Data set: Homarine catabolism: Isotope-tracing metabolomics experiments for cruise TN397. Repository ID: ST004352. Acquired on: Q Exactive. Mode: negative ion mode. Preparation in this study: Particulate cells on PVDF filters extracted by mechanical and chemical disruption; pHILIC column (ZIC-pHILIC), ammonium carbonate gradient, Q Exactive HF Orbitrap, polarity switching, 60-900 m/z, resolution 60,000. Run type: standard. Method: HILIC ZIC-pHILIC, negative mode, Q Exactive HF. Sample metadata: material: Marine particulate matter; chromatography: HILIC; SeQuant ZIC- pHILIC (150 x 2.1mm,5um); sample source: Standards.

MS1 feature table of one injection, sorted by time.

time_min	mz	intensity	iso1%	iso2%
0.08	84.0080	4.8e5	-	-
0.08	87.0189	4.8e5	-	-
0.08	129.0297	4.5e5	-	-
0.08	88.0029	4.4e5	-	-
0.08	112.0394	3.9e5	-	-
0.08	112.0030	3.5e5	-	-
0.08	101.0346	3.3e5	-	-
0.08	128.0344	3.0e5	-	-
0.08	102.0186	3.0e5	-	-
0.08	115.0139	2.4e5	-	-
0.08	89.0233	2.3e5	-	-
0.08	115.0026	1.9e5	-	-
0.08	165.0411	1.2e5	-	-
0.10	116.0244	5.0e5	-	-
0.10	187.0620	3.9e5	-	-
0.10	162.0666	3.8e5	-	-
0.10	84.0192	3.6e5	-	-
0.10	134.8937	3.4e5	-	-
0.10	173.0463	3.3e5	-	-
0.10	135.0304	2.8e5	-	-
0.10	154.0615	2.4e5	-	-
0.10	189.0778	2.3e5	-	-
0.10	127.0139	1.9e5	-	-
0.10	202.0730	1.7e5	-	-
0.10	119.0354	1.7e5	-	-
0.10	174.0667	1.2e5	-	-
0.10	136.8909	1.2e5	-	-
0.10	93.0447	1.1e5	-	-
0.10	169.0511	1.1e5	-	-
0.10	108.0445	1.0e5	-	-
0.10	115.0291	9.5e4	-	-
0.10	88.9870	8.7e4	-	-
0.10	103.0027	6.2e4	-	-
0.11	100.9845	1.1e5	-	-
0.11	61.0361	6.8e4	-	-
0.15	211.9463	1.7e5	-	-
0.15	62.9842	1.2e5	-	-
0.16	63.9914	1.7e5	-	-
0.16	161.9129	7.4e4	-	-
0.18	91.0209	4.3e5	-	-
0.19	61.0268	8.5e4	-	-
0.19	137.0711	5.0e4	-	-
0.21	116.0243	2.7e5	-	-
0.21	135.8938	5.1e4	-	-
0.21	227.0515	5.1e4	-	-
0.21	221.1545	4.7e4	-	-
0.22	124.0870	8.1e4	-	-
0.22	134.0462	4.8e4	-	-
0.24	239.1399	7.6e4	-	-
0.25	61.1148	2.5e5	-	-
0.25	248.7663	7.3e4	-	-
0.27	213.0888	9.4e4	-	-
0.27	191.0569	7.7e4	-	-
0.27	227.1048	7.2e4	-	-
0.27	125.0710	6.1e4	-	-
0.27	199.1698	6.1e4	-	-
0.27	119.0478	5.2e4	-	-
0.29	142.0402	8.8e4	-	-
0.29	99.0440	6.0e4	-	-
0.30	85.0031	4.3e4	-	-
0.32	76.9868	3.1e5	-	-
0.32	76.0028	1.2e5	-	-
0.32	98.9548	4.7e4	-	-
0.33	61.0271	1.1e5	-	-
0.33	160.0702	5.2e4	-	-
0.33	61.0431	5.1e4	-	-
0.33	93.0196	5.0e4	-	-
0.33	123.9184	3.8e4	-	-
0.37	196.0624	8.0e4	-	-
0.37	179.0568	7.3e4	-	-
0.37	126.0663	4.5e4	-	-
0.38	183.0671	1.3e5	-	-
0.38	228.0887	7.2e4	-	-
0.38	143.0354	6.7e4	-	-
0.38	193.0728	5.1e4	-	-
0.40	135.0667	2.3e5	-	-
0.40	108.0386	1.1e5	-	-
0.40	117.0194	8.5e4	-	-
0.40	169.0512	8.2e4	-	-
0.40	159.8931	5.2e4	-	-
0.40	116.0342	5.0e4	-	-
0.40	122.0543	4.6e4	-	-
0.40	228.0698	4.6e4	-	-
0.40	149.0541	4.3e4	-	-
0.40	139.0615	4.1e4	-	-
0.43	61.1149	2.1e5	-	-
0.43	150.0300	7.1e4	-	-
0.45	61.0027	1.2e5	-	-
0.45	134.0462	4.6e4	-	-
0.48	178.0728	4.8e4	-	-
0.48	187.0813	3.9e4	-	-
0.49	93.0003	5.2e4	-	-
0.49	134.0543	4.3e4	-	-
0.49	99.9247	4.0e4	-	-
0.51	213.0890	1.2e5	-	-
0.51	137.0711	6.5e4	-	-
0.51	108.0445	4.9e4	-	-
0.52	214.0804	9.0e4	-	-
0.54	121.0590	7.0e4	-	-
0.54	199.1700	6.2e4	-	-
0.54	248.7664	5.8e4	-	-
0.54	172.0703	5.7e4	-	-
0.54	154.0614	4.6e4	-	-
0.56	129.0295	4.9e4	-	-
0.56	182.0465	3.1e4	-	-
0.57	61.0361	1.0e5	-	-
0.57	132.0387	4.3e4	-	-
0.60	243.1001	7.0e4	-	-
0.60	205.0729	4.5e4	-	-
0.62	114.9352	8.3e4	-	-
0.62	228.0697	4.9e4	-	-
0.62	191.0570	4.4e4	-	-
0.63	61.0270	1.1e5	-	-
0.63	248.7665	8.4e4	-	-
0.63	90.9702	4.8e4	-	-
0.63	82.0480	4.7e4	-	-
0.65	213.0891	9.5e4	-	-
0.65	91.0389	5.3e4	-	-
0.65	116.9334	4.5e4	-	-
0.67	222.9697	4.3e4	-	-
0.68	61.0033	9.0e4	-	-
0.70	83.0433	7.9e4	-	-
0.70	160.0702	4.4e4	-	-
0.71	114.9345	7.7e4	-	-
0.71	80.0106	4.1e4	-	-
0.74	162.8928	5.3e4	-	-
0.74	151.0505	4.9e4	-	-
0.74	123.9695	3.9e4	-	-
0.76	61.0360	9.4e4	-	-
0.77	176.0573	6.2e4	-	-
0.77	170.0465	4.7e4	-	-
0.77	223.0735	4.4e4	-	-
0.77	229.0843	4.0e4	-	-
0.79	85.0031	4.5e4	-	-
0.80	68.0242	7.5e4	-	-
0.82	228.0888	8.1e4	-	-
0.82	211.0734	7.0e4	-	-
0.82	103.0290	5.3e4	-	-
0.82	115.0139	4.4e4	-	-
0.83	86.0236	3.5e5	-	-
0.83	157.0114	5.0e4	-	-
0.83	111.9363	3.9e4	-	-
0.85	61.0270	9.4e4	-	-
0.87	61.1149	2.2e5	-	-
0.88	165.0407	4.7e4	-	-
0.90	114.9351	8.7e4	-	-
0.90	150.0300	7.5e4	-	-
0.90	96.0192	6.5e4	-	-
0.90	211.9117	5.0e4	-	-
0.90	129.0296	4.4e4	-	-
0.90	115.0057	4.3e4	-	-
0.90	134.0462	3.8e4	-	-
0.91	228.0697	4.7e4	-	-
0.93	84.0443	8.5e4	-	-
0.93	222.9699	4.2e4	-	-
0.95	61.1147	2.1e5	-	-
0.95	227.2015	4.4e4	-	-
0.95	111.0665	3.7e4	-	-
0.95	248.9013	3.5e4	-	-
0.98	76.9868	4.0e5	-	-
0.98	94.0035	9.8e4	-	-
0.98	160.0700	3.6e4	-	-
0.99	79.9561	4.2e4	-	-
1.02	169.0513	7.4e4	-	-
1.02	178.0728	7.1e4	-	-
1.02	139.0615	5.2e4	-	-
1.04	238.1276	5.9e4	-	-
1.07	61.0027	1.8e5	-	-
1.07	211.9122	4.7e4	-	-
1.08	97.0032	3.9e4	-	-
1.10	63.9994	1.1e5	-	-
1.10	248.7662	7.0e4	-	-
1.10	61.0038	6.8e4	-	-
1.10	137.0539	4.6e4	-	-
1.11	61.1148	2.2e5	-	-
1.11	214.0802	9.7e4	-	-
1.11	336.3276	6.6e4	-	-
1.11	157.0114	5.4e4	-	-
1.11	172.0703	4.5e4	-	-
1.11	80.0106	4.4e4	-	-
1.11	123.9733	3.9e4	-	-
1.13	135.0666	2.8e5	-	-
1.13	160.0621	1.8e5	-	-
1.13	158.0464	1.4e5	-	-
1.13	190.0729	1.4e5	-	-
1.13	151.0617	1.3e5	-	-
1.13	84.0272	1.3e5	-	-
1.13	165.0774	1.2e5	-	-
1.13	119.0353	1.1e5	-	-
1.13	140.0456	1.0e5	-	-
1.13	187.0733	1.0e5	-	-
1.13	146.0463	9.9e4	-	-
1.13	213.0891	9.5e4	-	-
1.13	155.0354	9.2e4	-	-
1.13	176.0823	9.1e4	-	-
1.13	211.0734	7.9e4	-	-
1.13	96.0444	7.6e4	-	-
1.13	229.0842	6.2e4	-	-
1.13	227.1049	5.2e4	-	-
1.13	64.0180	5.2e4	-	-
1.13	158.0545	4.7e4	-	-
1.13	200.0573	4.6e4	-	-
1.13	158.0353	4.6e4	-	-
1.13	112.9845	3.2e4	-	-
1.14	90.0086	5.0e5	-	-
1.14	162.0665	3.0e5	-	-
1.14	177.0776	3.0e5	-	-
1.14	84.0192	2.0e5	-	-
1.14	104.0243	1.8e5	-	-
1.14	127.0502	1.5e5	-	-
1.14	117.0196	1.2e5	-	-
1.14	196.0623	1.0e5	-	-
1.14	156.0559	8.7e4	-	-
1.14	228.0888	8.5e4	-	-
1.14	201.0889	8.1e4	-	-
1.14	199.0734	7.2e4	-	-
1.14	105.9824	7.2e4	-	-
1.14	110.0713	6.4e4	-	-
1.14	137.0710	6.2e4	-	-
1.14	218.1046	4.6e4	-	-
1.19	76.9868	5.0e5	-	-
1.19	101.0345	6.1e4	-	-
1.19	325.1844	3.7e4	-	-
1.19	115.0058	3.3e4	-	-
1.19	206.0466	3.1e4	-	-
1.21	545.1018	1.7e5	34	-
1.21	111.9364	4.4e4	-	-
1.22	154.0613	5.2e4	-	-
1.22	248.9018	4.0e4	-	-
1.24	85.0031	5.0e4	-	-
1.27	239.0673	2.1e5	-	-
1.27	290.1401	7.6e4	-	-
1.27	293.1763	7.1e4	-	-
1.28	265.9371	1.6e5	-	-
1.30	61.1148	2.4e5	-	-
1.30	263.9393	1.7e5	-	-
1.30	311.1692	5.8e4	-	-
1.30	221.1546	4.5e4	-	-
1.30	165.0406	4.4e4	-	-
1.31	239.1060	8.3e4	-	-
1.31	323.0630	7.9e4	-	-
1.31	199.1700	7.8e4	-	-
1.31	171.1019	4.6e4	-	-
1.31	239.1129	4.5e4	-	-
1.33	333.1923	3.4e5	21	-
1.33	333.1560	6.7e4	-	-
1.33	249.9886	3.7e4	-	-
1.34	184.0623	1.5e5	-	-
1.34	229.1444	7.6e4	-	-
1.34	129.0296	6.1e4	-	-
1.34	218.1045	5.5e4	-	-
1.34	152.0821	3.9e4	-	-
1.36	171.1384	1.5e5	-	-
1.36	116.0343	6.0e4	-	-
1.36	115.0138	5.0e4	-	-
1.37	187.0732	6.8e4	-	-
1.37	137.0711	6.0e4	-	-
1.37	193.0727	5.6e4	-	-
1.37	164.0571	4.1e4	-	-
1.39	317.1245	1.4e5	-	-
1.39	175.0971	1.4e5	-	-
1.39	228.0889	4.5e4	-	-
1.39	227.0011	4.4e4	-	-
1.39	117.0547	3.2e4	-	-
1.40	170.0466	6.1e4	-	-
1.42	67.0289	3.3e5	-	-
1.42	95.0604	1.2e5	-	-
1.42	204.0887	1.1e5	-	-
1.42	117.0197	9.7e4	-	-
1.42	137.0539	5.6e4	-	-
1.42	157.0115	4.8e4	-	-
1.43	121.0397	2.4e5	-	-
1.43	107.0370	2.0e5	-	-
1.43	134.0588	1.1e5	-	-
1.43	211.0735	6.9e4	-	-
1.45	258.1349	1.9e5	-	-
1.45	215.1286	4.9e4	-	-
1.46	303.1088	1.8e5	-	-
1.48	563.1122	2.3e5	-	-
1.48	119.0604	1.7e5	-	-
1.48	344.0483	1.5e5	-	-
1.49	245.1032	1.1e5	-	-
1.49	273.0983	1.0e5	-	-
1.49	142.0402	1.0e5	-	-
1.49	200.0573	6.0e4	-	-
1.49	111.9364	5.2e4	-	-
1.51	129.0909	3.0e5	-	-
1.51	217.1079	2.8e5	-	-
1.51	131.0704	2.3e5	-	-
1.51	112.0506	2.2e5	-	-
1.51	152.0457	1.5e5	-	-
1.51	216.0889	1.2e5	-	-
1.51	197.1179	1.1e5	-	-
1.51	188.0572	9.5e4	-	-
1.51	94.0035	8.8e4	-	-
1.51	164.0459	8.6e4	-	-
1.51	176.0936	7.8e4	-	-
1.51	101.0345	7.2e4	-	-
1.51	110.0713	6.9e4	-	-
1.51	170.9962	6.6e4	-	-
1.51	131.0434	6.3e4	-	-
1.51	239.1400	6.0e4	-	-
1.51	303.0344	5.9e4	-	-
1.51	139.0615	5.9e4	-	-
1.51	191.0570	5.7e4	-	-
1.51	311.1688	4.5e4	-	-
1.52	177.0915	1.6e5	-	-
1.52	223.0972	8.0e4	-	-
1.54	244.1191	1.5e5	-	-
1.54	93.0192	6.1e4	-	-
1.54	249.1778	5.6e4	-	-
1.56	240.0433	1.6e5	-	-
1.56	114.9350	9.2e4	-	-
1.56	82.9598	6.6e4	-	-
1.57	91.0210	3.3e5	-	-
1.57	112.0393	7.5e4	-	-
1.57	157.0862	6.1e4	-	-
1.57	66.0166	5.5e4	-	-
1.57	227.2017	4.7e4	-	-
1.57	128.0344	4.6e4	-	-
1.59	201.1128	2.6e5	-	-
1.59	213.1130	2.1e5	-	-
1.59	171.1019	7.1e4	-	-
1.59	214.1088	6.5e4	-	-
1.59	224.0941	4.9e4	-	-
1.60	215.0922	3.8e5	19	-
1.60	138.0664	3.8e5	-	-
1.60	108.0192	2.8e5	-	-
1.60	123.0666	2.4e5	-	-
1.60	104.0243	2.0e5	-	-
1.60	148.0620	1.8e5	-	-
1.60	158.0464	1.6e5	-	-
1.62	94.0399	1.5e5	-	-
1.62	165.0402	1.3e5	-	-
1.62	61.0359	1.3e5	-	-
1.62	158.0716	1.0e5	-	-
1.62	149.0824	1.0e5	-	-
1.62	100.0029	8.0e4	-	-
1.62	248.7663	7.5e4	-	-
1.62	110.0236	7.3e4	-	-
1.62	159.0304	7.1e4	-	-
1.62	178.0728	6.1e4	-	-
1.62	134.0543	5.3e4	-	-
1.62	154.0614	4.4e4	-	-
1.63	117.0546	1.1e5	-	-
1.65	203.0925	1.8e5	-	-
1.65	159.0478	1.4e5	-	-
1.66	103.0390	1.4e5	-	-
1.66	61.0270	1.2e5	-	-
1.66	117.9276	9.9e4	-	-
1.68	175.0970	2.7e5	-	-
1.68	275.1141	1.4e5	-	-
1.69	159.0664	4.3e5	-	-
1.69	258.1501	3.7e5	24	-
1.69	80.9157	2.4e5	-	-
1.69	78.9177	2.2e5	-	-
1.69	191.0379	1.5e5	-	-
1.69	141.0006	9.2e4	-	-
1.71	287.0776	4.3e5	-	-
1.71	214.0801	1.3e5	-	-
1.71	151.0504	5.4e4	-	-
1.72	191.0710	3.8e5	-	-
1.72	187.0619	1.7e5	-	-
1.72	213.0889	1.3e5	-	-
1.72	123.9773	5.6e4	-	-
1.74	91.0209	3.2e5	-	-
1.74	61.1149	2.9e5	-	-
1.74	61.0367	1.1e5	-	-
1.74	61.0046	9.5e4	-	-
1.74	550.6019	7.8e4	-	-
1.74	147.0807	7.8e4	-	-
1.74	123.9319	6.2e4	-	-
1.74	129.0296	5.8e4	-	-
1.75	147.0838	2.7e5	-	-
1.75	133.0398	1.4e5	-	-
1.75	160.0509	1.3e5	-	-
1.75	164.0823	1.1e5	-	-
1.75	176.0823	7.3e4	-	-
1.75	148.0870	5.6e4	-	-
1.77	80.0243	1.1e5	-	-
1.77	136.9475	7.8e4	-	-
1.77	147.0303	6.9e4	-	-
1.78	61.0013	3.6e5	-	-
1.78	193.0866	1.2e5	-	-
1.78	123.0441	1.1e5	-	-
1.78	114.9350	9.8e4	-	-
1.80	171.0115	2.6e5	-	-
1.80	191.0934	9.8e4	-	-
1.80	221.1545	6.8e4	-	-
1.81	229.0716	2.4e5	-	-
1.81	114.9350	9.6e4	-	-
1.81	95.9750	8.6e4	-	-
1.83	271.0827	1.4e5	-	-
1.83	138.0187	1.4e5	-	-
1.83	82.9598	6.9e4	-	-
1.83	199.1699	6.1e4	-	-
1.83	110.0236	4.5e4	-	-
1.84	72.9919	7.4e4	-	-
1.84	183.0671	5.4e4	-	-
1.84	473.2829	5.0e4	-	-
